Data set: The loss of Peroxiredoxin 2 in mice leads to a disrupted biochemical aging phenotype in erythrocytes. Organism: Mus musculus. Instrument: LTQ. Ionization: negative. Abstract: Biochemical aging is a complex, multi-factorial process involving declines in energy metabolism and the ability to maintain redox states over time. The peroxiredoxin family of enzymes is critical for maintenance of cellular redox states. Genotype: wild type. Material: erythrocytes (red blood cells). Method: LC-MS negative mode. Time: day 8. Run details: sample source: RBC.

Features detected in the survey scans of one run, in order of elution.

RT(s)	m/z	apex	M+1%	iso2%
48	501.3	2.5e3	-	-
48	444.0	1.7e3	-	-
48	324.3	9.8e2	-	-
48	253.2	8.7e3	-	-
48	207.0	4.2e3	-	-
48	384.1	2.1e3	-	-
48	217.1	1.4e3	-	-
49	244.2	3.2e3	-	-
49	126.2	1.9e3	-	-
49	230.0	8.8e3	-	-
49	276.0	3.4e3	-	-
49	311.3	2.4e3	-	-
50	312.0	6.0e3	-	-
50	273.9	5.4e3	-	-
50	457.0	4.2e3	32	10
50	243.1	3.5e3	-	-
50	365.3	1.5e3	-	-
50	415.0	1.1e3	-	-
50	140.1	2.5e3	-	-
51	316.5	1.7e3	-	-
51	285.4	1.5e3	-	-
51	351.1	1.2e3	-	-
51	338.5	2.5e3	-	-
51	267.1	2.0e3	-	-
51	344.7	1.1e3	-	-
52	252.6	1.6e3	-	-
52	524.1	1.1e3	-	-
52	240.1	9.7e2	-	-
53	360.1	4.8e3	17	9
53	506.0	1.6e3	-	-
53	328.3	1.4e3	-	-
53	250.3	1.1e3	-	-
54	310.2	1.4e3	-	-
54	643.1	4.1e3	21	12
54	287.0	1.1e3	-	-
54	321.9	9.9e2	-	-
55	544.1	1.1e3	-	-
56	543.8	1.3e3	57	-
56	360.2	1.0e3	-	-
57	120.3	4.0e3	-	-
